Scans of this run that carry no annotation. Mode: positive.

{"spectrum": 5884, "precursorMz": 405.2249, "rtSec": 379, "ions": {"405.222": 999,"175.122": 457,"259.150": 288,"70.067": 257,"387.216": 187,"158.097": 184,"213.094": 142,"74.063": 140,"352.174": 87,"115.090": 80,"179.051": 76,"245.130": 75,"144.081": 65,"116.072": 61,"76.023": 46,"233.072": 41,"241.133": 41,"308.111": 41}}

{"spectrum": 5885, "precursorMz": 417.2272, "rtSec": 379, "ions": {"417.223": 999,"203.156": 309,"46.066": 150,"405.228": 127,"158.095": 94,"273.134": 88,"70.069": 83,"88.040": 44,"116.074": 44,"141.106": 44,"215.077": 44,"399.208": 44,"100.044": 35,"115.094": 35,"213.096": 35,"330.133": 35,"212.115": 26,"231.111": 26}}

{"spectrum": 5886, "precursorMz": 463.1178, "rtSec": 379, "ions": {"330.077": 999,"156.082": 958,"417.229": 544,"110.075": 273,"308.104": 222,"179.062": 178,"203.162": 178,"342.025": 178,"312.064": 133,"74.063": 89,"76.024": 89,"95.063": 89,"116.077": 89,"120.073": 89,"130.054": 89,"158.099": 89,"162.030": 89,"231.107": 89}}

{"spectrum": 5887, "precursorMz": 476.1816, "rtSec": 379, "ions": {"134.049": 999,"163.068": 282,"116.039": 218,"88.040": 165,"145.056": 149,"91.042": 127,"85.030": 82,"74.025": 53,"127.041": 53,"156.077": 32,"330.085": 32,"46.029": 21,"61.032": 21,"97.038": 21,"103.045": 21,"179.051": 21,"213.129": 21,"342.980": 21}}

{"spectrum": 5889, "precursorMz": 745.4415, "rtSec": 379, "ions": {"745.442": 999,"502.268": 24,"244.180": 23,"355.091": 11,"357.253": 11,"456.338": 11,"484.144": 11,"361.184": 8,"389.196": 8,"474.278": 8,"613.192": 8,"226.166": 6,"290.108": 6,"387.346": 6,"409.099": 6,"591.006": 6,"743.161": 6}}

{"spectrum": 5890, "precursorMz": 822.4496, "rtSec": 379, "ions": {"745.450": 999,"822.448": 543,"244.180": 45,"502.268": 45,"539.885": 45,"54.027": 22,"136.073": 22,"152.169": 22,"153.098": 22,"197.893": 22,"231.051": 22,"236.231": 22,"258.142": 22,"268.145": 22,"276.924": 22,"282.048": 22,"293.885": 22,"327.971": 22}}

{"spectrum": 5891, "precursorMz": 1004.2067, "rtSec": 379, "ions": {"697.111": 999,"822.448": 257,"1004.211": 257,"330.082": 103,"580.889": 103,"607.789": 103,"144.998": 51,"163.955": 51,"176.790": 51,"190.880": 51,"198.189": 51,"202.836": 51,"228.117": 51,"236.125": 51,"304.829": 51,"331.079": 51,"342.884": 51,"354.263": 51}}

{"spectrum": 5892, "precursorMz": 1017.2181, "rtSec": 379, "ions": {"710.132": 999,"697.103": 326,"191.032": 130,"203.205": 130,"282.085": 130,"330.098": 130,"675.120": 130,"814.323": 130,"983.953": 130,"1004.559": 130,"197.855": 65,"198.063": 65,"203.088": 65,"248.116": 65,"250.791": 65,"252.760": 65,"258.969": 65,"275.002": 65}}

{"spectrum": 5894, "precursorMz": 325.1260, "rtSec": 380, "ions": {"179.034": 999,"91.043": 599,"130.054": 599,"84.045": 400,"85.032": 400,"178.043": 400,"57.034": 200,"61.028": 200,"73.032": 200,"89.874": 200,"96.067": 200,"97.031": 200,"99.058": 200,"113.041": 200,"124.118": 200,"127.043": 200,"131.061": 200,"136.068": 200}}

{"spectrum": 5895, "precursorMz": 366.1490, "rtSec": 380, "ions": {"220.073": 999,"130.054": 490,"117.042": 483,"202.064": 211,"291.110": 148,"59.064": 111,"84.047": 111,"116.021": 111,"134.071": 111,"145.037": 111,"306.095": 111,"76.042": 74,"99.030": 74,"112.045": 74,"129.067": 74,"132.052": 74,"140.058": 74,"144.014": 74}}

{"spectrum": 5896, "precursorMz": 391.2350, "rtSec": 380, "ions": {"248.172": 999,"149.028": 979,"129.107": 648,"147.118": 562,"74.061": 495,"84.081": 479,"130.093": 389,"230.155": 343,"227.110": 188,"373.217": 180,"355.214": 170,"199.117": 158,"101.110": 126,"116.074": 126,"366.124": 126,"56.053": 95,"187.115": 95,"220.077": 95}}

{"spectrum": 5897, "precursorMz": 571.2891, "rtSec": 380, "ions": {"180.090": 999,"129.105": 47,"230.162": 47,"244.170": 47,"438.012": 47,"130.051": 24,"134.045": 24,"143.030": 24,"144.044": 24,"147.091": 24,"175.982": 24,"178.084": 24,"183.117": 24,"199.174": 24,"208.250": 24,"209.042": 24,"211.073": 24,"213.140": 24}}

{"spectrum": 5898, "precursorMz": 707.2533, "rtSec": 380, "ions": {"365.116": 999,"400.059": 63,"180.094": 47,"126.887": 31,"342.928": 31,"348.095": 31,"363.981": 31,"368.055": 31,"529.342": 31}}

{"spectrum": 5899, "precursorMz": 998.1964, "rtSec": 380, "ions": {"691.095": 999,"998.187": 442,"365.119": 71,"556.271": 71,"673.384": 71,"901.222": 71,"201.007": 36,"210.924": 36,"212.846": 36,"216.216": 36,"219.877": 36,"239.195": 36,"241.044": 36,"246.741": 36,"299.232": 36,"314.761": 36,"325.244": 36,"325.726": 36}}

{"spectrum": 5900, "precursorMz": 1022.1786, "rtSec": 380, "ions": {"715.096": 999,"713.102": 377,"253.212": 251,"294.329": 251,"308.097": 251,"330.093": 251,"604.320": 251,"691.088": 251,"714.082": 251,"871.517": 251,"932.795": 251,"998.187": 251,"998.609": 251,"215.011": 126,"217.980": 126,"220.248": 126,"299.881": 126,"312.099": 126}}

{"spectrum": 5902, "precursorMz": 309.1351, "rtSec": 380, "ions": {"76.024": 999,"84.048": 329,"77.027": 253,"162.028": 212,"116.021": 185,"163.034": 184,"85.051": 179,"131.058": 128,"117.023": 115,"144.017": 111,"130.054": 109,"58.997": 100,"143.042": 99,"145.022": 91,"142.037": 76,"180.060": 51,"234.074": 46,"179.057": 44}}

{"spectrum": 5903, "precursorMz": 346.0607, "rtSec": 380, "ions": {"76.024": 999,"70.068": 540,"84.048": 300,"162.028": 255,"163.030": 255,"116.018": 206,"77.028": 193,"181.033": 191,"58.996": 184,"144.015": 168,"145.017": 166,"227.026": 140,"85.051": 119,"98.987": 119,"130.053": 119,"143.039": 119,"171.115": 119,"173.010": 119}}

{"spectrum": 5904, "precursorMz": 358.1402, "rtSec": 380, "ions": {"184.080": 999,"104.109": 944,"86.098": 246,"60.084": 94,"125.000": 94,"358.144": 94,"166.068": 75,"175.070": 56,"340.129": 56,"57.036": 37,"70.069": 37,"71.072": 37,"73.026": 37,"101.028": 37,"181.035": 37,"214.999": 37,"227.066": 37,"245.124": 37}}

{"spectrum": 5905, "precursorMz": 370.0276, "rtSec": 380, "ions": {"137.947": 999,"104.109": 799,"266.996": 799,"184.077": 599,"120.067": 400,"184.991": 400,"241.173": 400,"242.169": 400,"250.104": 400,"279.014": 400,"295.002": 400,"306.995": 400,"325.209": 400,"352.013": 400,"75.050": 200,"97.029": 200,"131.055": 200,"136.912": 200}}

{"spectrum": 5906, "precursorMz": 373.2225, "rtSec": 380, "ions": {"129.105": 999,"244.176": 391,"84.084": 303,"70.065": 182,"210.128": 182,"240.144": 182,"60.047": 121,"102.063": 121,"147.079": 121,"181.067": 121,"198.099": 121,"226.160": 121,"355.182": 121,"370.242": 121,"130.075": 61,"136.060": 61,"138.049": 61,"139.076": 61}}

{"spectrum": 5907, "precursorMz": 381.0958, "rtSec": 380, "ions": {"381.094": 999,"84.044": 400,"146.989": 400,"182.027": 400,"322.069": 400,"73.037": 200,"74.099": 200,"75.934": 200,"97.853": 200,"106.049": 200,"113.073": 200,"129.105": 200,"130.059": 200,"153.914": 200,"171.006": 200,"180.015": 200,"183.107": 200,"196.021": 200}}

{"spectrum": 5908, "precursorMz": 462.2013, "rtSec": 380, "ions": {"120.068": 999,"341.036": 247,"74.060": 111,"91.041": 83,"73.050": 55,"102.056": 55,"163.068": 55,"169.069": 55,"209.074": 55,"429.119": 55,"41.046": 28,"43.958": 28,"56.028": 28,"67.078": 28,"70.064": 28,"77.078": 28,"103.035": 28,"104.952": 28}}

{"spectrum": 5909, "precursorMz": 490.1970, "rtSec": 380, "ions": {"148.064": 999,"130.056": 164,"84.047": 61,"102.060": 61,"147.082": 36,"120.070": 24,"163.066": 24,"357.006": 24,"405.160": 24}}

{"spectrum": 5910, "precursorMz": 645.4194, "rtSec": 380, "ions": {"645.428": 999,"148.067": 154,"490.265": 103,"499.337": 103,"627.418": 103,"61.035": 51,"69.922": 51,"84.048": 51,"86.095": 51,"129.094": 51,"130.054": 51,"172.070": 51,"173.010": 51,"191.958": 51,"208.790": 51,"238.016": 51,"308.208": 51,"310.259": 51}}

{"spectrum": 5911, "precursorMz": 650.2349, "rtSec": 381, "ions": {"308.102": 999,"179.057": 108,"162.025": 65,"517.037": 65,"76.021": 43,"233.064": 43,"343.087": 43,"562.226": 43,"645.442": 43,"90.943": 22,"101.985": 22,"130.057": 22,"153.942": 22,"157.986": 22,"162.132": 22,"201.099": 22,"215.050": 22,"250.242": 22}}

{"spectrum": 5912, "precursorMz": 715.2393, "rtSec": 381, "ions": {"715.235": 999,"455.265": 254,"258.115": 51,"261.095": 51,"308.114": 51,"550.310": 51,"551.313": 51,"620.572": 51,"650.307": 51,"155.894": 26,"163.869": 26,"176.012": 26,"179.053": 26,"182.856": 26,"221.118": 26,"230.104": 26,"233.116": 26,"301.717": 26}}

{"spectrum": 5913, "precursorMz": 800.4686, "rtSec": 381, "ions": {"715.239": 999,"715.405": 999,"228.079": 500,"455.289": 500,"59.958": 250,"199.988": 250,"244.886": 250,"245.058": 250,"247.789": 250,"257.943": 250,"281.963": 250,"290.254": 250,"305.743": 250,"338.056": 250,"351.254": 250,"352.406": 250,"356.128": 250,"356.330": 250}}

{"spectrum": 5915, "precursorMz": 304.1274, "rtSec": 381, "ions": {"84.046": 999,"143.089": 166,"156.108": 96,"60.046": 91,"83.062": 78,"129.070": 68,"126.062": 54,"130.057": 54,"69.072": 41,"101.080": 41,"171.085": 41,"74.009": 27,"98.102": 27,"111.120": 27,"128.076": 27,"134.056": 27,"173.095": 27,"181.070": 27}}

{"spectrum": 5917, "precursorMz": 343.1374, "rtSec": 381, "ions": {"76.024": 999,"84.048": 480,"162.028": 328,"116.021": 256,"144.015": 120,"130.052": 107,"58.997": 78,"142.037": 62,"179.058": 55,"233.068": 38,"86.991": 32,"245.068": 29}}

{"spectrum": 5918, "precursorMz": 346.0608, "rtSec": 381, "ions": {"70.066": 999,"217.004": 294,"98.990": 260,"173.008": 244,"245.121": 244,"148.069": 195,"199.980": 195,"227.023": 195,"283.021": 195,"256.073": 146,"56.054": 97,"91.039": 97,"97.033": 97,"101.057": 97,"116.074": 97,"150.087": 97,"155.984": 97,"165.100": 97}}

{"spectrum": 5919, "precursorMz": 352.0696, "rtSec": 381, "ions": {"223.022": 999,"301.053": 640,"307.047": 593,"335.047": 593,"189.036": 356,"205.993": 356,"40.057": 237,"70.064": 237,"119.999": 237,"130.056": 237,"159.083": 237,"162.019": 237,"174.087": 237,"213.025": 237,"225.022": 237,"273.055": 237,"283.033": 237,"289.061": 237}}

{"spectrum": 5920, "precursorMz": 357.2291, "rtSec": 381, "ions": {"357.226": 999,"229.158": 813,"247.101": 423,"70.066": 317,"142.094": 317,"84.083": 211,"101.077": 211,"160.061": 211,"179.087": 211,"183.155": 211,"201.099": 211,"244.174": 211,"296.997": 211,"298.151": 211,"311.019": 211,"340.206": 211,"130.059": 106,"132.063": 106}}

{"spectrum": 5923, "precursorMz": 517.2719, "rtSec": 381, "ions": {"365.121": 999,"314.188": 570,"199.111": 371,"171.115": 112,"116.075": 75,"155.085": 75,"203.068": 75,"213.131": 75,"347.123": 75,"370.025": 75,"84.045": 37,"126.056": 37,"145.061": 37,"146.033": 37,"175.047": 37,"176.114": 37,"179.045": 37,"185.043": 37}}

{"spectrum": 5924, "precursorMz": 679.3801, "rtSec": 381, "ions": {"679.381": 999,"314.175": 98,"372.039": 98,"550.066": 98,"561.942": 98,"51.995": 49,"59.057": 49,"71.089": 49,"129.104": 49,"136.066": 49,"150.158": 49,"155.078": 49,"163.114": 49,"199.118": 49,"237.230": 49,"242.061": 49,"273.120": 49,"308.109": 49}}

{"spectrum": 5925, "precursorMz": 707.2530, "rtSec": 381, "ions": {"365.116": 999,"348.087": 115,"679.399": 92,"400.056": 46,"139.056": 23,"188.930": 23,"198.122": 23,"210.852": 23,"231.152": 23,"238.268": 23,"248.107": 23,"260.189": 23,"261.151": 23,"283.288": 23,"295.217": 23,"301.199": 23,"303.065": 23,"305.974": 23}}

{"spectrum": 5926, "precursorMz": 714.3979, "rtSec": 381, "ions": {"714.397": 999,"365.116": 147,"567.342": 111,"306.163": 74,"340.196": 74,"504.285": 74,"620.428": 74,"697.382": 74,"125.169": 37,"141.102": 37,"183.155": 37,"183.789": 37,"203.780": 37,"211.158": 37,"220.173": 37,"226.078": 37,"258.103": 37,"325.236": 37}}

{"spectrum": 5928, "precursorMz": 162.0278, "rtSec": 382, "ions": {"60.082": 999,"43.020": 779,"85.029": 716,"103.042": 644,"102.095": 490,"57.037": 157,"58.066": 118,"44.051": 79,"45.059": 79,"59.080": 79,"41.039": 39,"49.957": 39,"53.982": 39,"56.051": 39,"61.029": 39,"71.056": 39,"78.991": 39,"80.094": 39}}

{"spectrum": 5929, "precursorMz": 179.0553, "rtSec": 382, "ions": {"76.024": 999,"58.995": 626,"60.084": 250,"71.069": 250,"95.067": 250,"120.084": 250,"45.028": 125,"57.034": 125,"58.066": 125,"68.052": 125,"96.855": 125,"97.039": 125,"102.090": 125,"103.046": 125,"107.063": 125,"116.013": 125,"121.005": 125,"122.060": 125}}

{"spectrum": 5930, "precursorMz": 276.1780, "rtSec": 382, "ions": {"175.123": 999,"70.066": 903,"74.063": 757,"116.074": 393,"158.097": 314,"146.087": 271,"60.055": 192,"232.147": 125,"100.079": 109,"112.093": 94,"56.051": 85,"72.082": 85,"115.090": 85,"130.099": 85,"173.100": 85,"84.046": 68,"102.056": 68,"113.074": 68}}

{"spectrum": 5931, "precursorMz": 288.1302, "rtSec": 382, "ions": {"110.075": 999,"156.082": 574,"185.044": 241,"70.065": 158,"83.062": 82,"130.054": 61,"146.082": 61,"173.104": 61,"276.197": 61,"55.019": 41,"57.035": 41,"74.063": 41,"82.056": 41,"95.057": 41,"99.082": 41,"104.116": 41,"116.078": 41,"133.052": 41}}

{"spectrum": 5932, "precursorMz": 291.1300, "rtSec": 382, "ions": {"273.120": 999,"116.019": 401,"129.070": 297,"142.037": 297,"58.069": 223,"195.082": 223,"237.089": 223,"255.111": 223,"59.069": 149,"83.065": 149,"110.083": 149,"123.057": 149,"130.052": 149,"146.034": 149,"156.082": 149,"172.002": 149,"181.069": 149,"188.060": 149}}

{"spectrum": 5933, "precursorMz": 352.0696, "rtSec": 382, "ions": {"223.022": 999,"205.995": 349,"307.047": 349,"352.066": 349,"301.043": 279,"334.059": 279,"335.052": 279,"120.007": 209,"227.046": 209,"273.057": 209,"113.074": 140,"159.078": 140,"162.028": 140,"189.033": 140,"244.071": 140,"245.051": 140,"261.058": 140,"271.041": 140}}

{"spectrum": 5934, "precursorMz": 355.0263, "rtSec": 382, "ions": {"309.015": 999,"295.005": 696,"143.087": 660,"247.101": 562,"160.063": 493,"70.066": 418,"265.024": 386,"201.093": 364,"102.060": 163,"131.051": 163,"142.084": 163,"195.962": 163,"251.013": 163,"58.065": 109,"84.070": 109,"97.079": 109,"109.078": 109,"113.040": 109}}

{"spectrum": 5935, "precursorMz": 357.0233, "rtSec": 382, "ions": {"297.002": 999,"247.099": 911,"357.019": 418,"143.087": 381,"201.097": 381,"253.008": 381,"267.025": 381,"311.029": 381,"70.067": 305,"160.070": 305,"114.060": 229,"116.074": 229,"229.169": 229,"298.158": 229,"72.085": 153,"84.071": 153,"88.042": 153,"98.091": 153}}

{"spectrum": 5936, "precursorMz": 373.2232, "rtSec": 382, "ions": {"129.107": 999,"84.084": 132,"70.065": 99,"116.075": 99,"171.998": 99,"198.091": 99,"357.030": 99,"60.049": 66,"102.057": 66,"130.054": 66,"147.118": 66,"218.007": 66,"244.185": 66,"269.018": 66,"276.166": 66,"279.829": 66,"357.234": 66,"128.076": 33}}

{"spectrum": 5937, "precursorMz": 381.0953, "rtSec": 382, "ions": {"291.011": 999,"84.084": 666,"126.054": 666,"197.002": 666,"206.069": 666,"226.124": 666,"266.123": 666,"284.169": 666,"74.078": 333,"124.054": 333,"129.110": 333,"130.054": 333,"153.911": 333,"162.971": 333,"169.104": 333,"180.092": 333,"181.069": 333,"182.021": 333}}

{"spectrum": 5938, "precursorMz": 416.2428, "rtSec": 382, "ions": {"416.239": 999,"175.127": 201,"286.160": 145,"114.058": 130,"101.077": 93,"269.140": 93,"116.074": 70,"129.059": 70,"154.063": 70,"242.123": 70,"399.224": 70,"70.069": 47,"84.048": 47,"111.048": 47,"112.088": 47,"225.136": 47,"226.133": 47,"227.110": 47}}

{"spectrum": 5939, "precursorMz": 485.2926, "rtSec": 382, "ions": {"416.233": 999,"485.292": 995,"339.217": 871,"352.052": 789,"101.076": 315,"130.056": 315,"147.084": 315,"156.080": 315,"226.133": 315,"240.143": 315,"246.148": 315,"80.047": 158,"84.043": 158,"86.092": 158,"111.020": 158,"129.110": 158,"136.070": 158,"144.148": 158}}

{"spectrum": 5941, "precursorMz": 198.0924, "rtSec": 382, "ions": {"98.980": 999,"54.990": 208,"110.076": 208,"58.967": 104,"61.922": 104,"77.890": 104,"78.036": 104,"80.982": 104,"82.033": 104,"91.006": 104,"107.013": 104,"138.094": 104,"147.190": 104,"153.066": 104,"163.062": 104,"131.852": 89,"134.040": 89,"135.049": 89}}

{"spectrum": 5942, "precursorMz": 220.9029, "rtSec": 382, "ions": {"151.864": 999,"189.094": 999,"204.123": 749,"207.883": 749,"62.929": 500,"70.067": 500,"98.977": 500,"134.027": 500,"164.078": 500,"42.034": 250,"56.032": 250,"72.083": 250,"85.029": 250,"88.025": 250,"92.949": 250,"112.032": 250,"114.082": 250,"131.074": 250}}

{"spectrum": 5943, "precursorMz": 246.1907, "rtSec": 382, "ions": {"84.081": 999,"70.070": 178,"68.051": 119,"72.082": 119,"85.031": 119,"86.062": 119,"99.054": 119,"143.042": 119,"160.097": 119,"46.065": 59,"47.923": 59,"71.058": 59,"74.013": 59,"90.055": 59,"94.066": 59,"98.063": 59,"100.078": 59,"101.109": 59}}

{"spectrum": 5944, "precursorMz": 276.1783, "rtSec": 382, "ions": {"175.124": 999,"70.067": 588,"158.103": 560,"74.061": 531,"60.055": 278,"116.074": 264,"276.176": 212,"146.085": 211,"130.099": 208,"112.091": 185,"115.087": 178,"232.149": 137,"100.078": 115,"56.051": 79,"72.084": 63,"84.047": 63,"113.073": 63,"129.107": 63}}

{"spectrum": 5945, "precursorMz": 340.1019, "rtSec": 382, "ions": {"131.053": 999,"70.067": 749,"146.084": 749,"158.101": 749,"175.135": 749,"60.060": 500,"74.061": 500,"84.047": 500,"87.057": 500,"129.067": 500,"155.087": 500,"181.065": 500,"182.069": 500,"193.036": 500,"259.148": 500,"112.087": 250,"115.082": 250,"118.893": 250}}

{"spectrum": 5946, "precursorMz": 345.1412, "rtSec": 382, "ions": {"142.057": 999,"181.989": 999,"199.023": 999,"216.049": 999,"226.082": 999,"244.088": 999,"85.026": 666,"138.054": 666,"143.040": 666,"152.041": 666,"168.013": 666,"196.019": 666,"203.050": 666,"282.889": 666,"283.057": 666,"301.148": 666,"310.064": 666,"328.066": 666}}

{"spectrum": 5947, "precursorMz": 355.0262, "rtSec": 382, "ions": {"309.015": 999,"247.106": 953,"143.084": 861,"295.002": 771,"160.067": 707,"265.029": 436,"201.091": 389,"70.066": 385,"258.160": 333,"251.007": 224,"157.102": 216,"132.070": 151,"204.998": 121,"207.017": 121,"249.003": 121,"296.002": 121,"97.079": 90,"98.088": 90}}

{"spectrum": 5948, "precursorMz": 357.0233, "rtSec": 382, "ions": {"247.101": 999,"311.007": 839,"296.999": 728,"201.093": 669,"357.022": 626,"160.065": 560,"143.086": 527,"132.067": 233,"253.004": 233,"267.030": 233,"70.066": 140,"99.093": 140,"102.054": 140,"142.079": 140,"229.158": 140,"295.002": 140,"60.044": 93,"84.085": 93}}

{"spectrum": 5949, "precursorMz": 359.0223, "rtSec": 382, "ions": {"143.084": 999,"247.099": 974,"313.015": 827,"359.022": 629,"299.006": 548,"160.061": 538,"255.004": 357,"201.093": 306,"269.036": 245,"114.057": 184,"141.106": 184,"171.969": 184,"208.997": 184,"229.086": 184,"56.052": 122,"70.069": 122,"86.066": 122,"98.088": 122}}

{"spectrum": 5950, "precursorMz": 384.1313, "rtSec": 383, "ions": {"252.083": 999,"162.078": 46,"234.065": 43,"206.076": 30,"136.065": 30,"188.062": 24}}

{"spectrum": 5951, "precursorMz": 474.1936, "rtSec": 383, "ions": {"327.135": 999,"252.083": 185,"474.190": 76,"345.141": 43}}

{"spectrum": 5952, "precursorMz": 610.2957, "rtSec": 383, "ions": {"610.290": 999,"327.132": 328,"355.089": 306,"308.107": 136,"303.149": 102,"221.097": 68,"267.012": 68,"281.067": 68,"302.139": 68,"309.112": 68,"345.144": 68,"352.335": 68,"354.052": 68,"489.086": 68,"72.890": 34,"147.069": 34,"163.878": 34,"179.036": 34}}

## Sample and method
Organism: Homo sapiens
Mass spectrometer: ABI Sciex 6600 TripleTOF
Preparation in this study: Cells extracted with acetonitrile:methanol:water 2:2:1 with labeled internal standards, homogenized, sonicated, dried, reconstituted in 50% acetonitrile; HILIC (BEH Amide) UPLC with TripleTOF 6600 IDA, positive mode.
Strain: MCF-7
Genotype: YEATS4 knockdown
Material: breast cancer cells
Run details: sample source: MCF-7 cell
Title: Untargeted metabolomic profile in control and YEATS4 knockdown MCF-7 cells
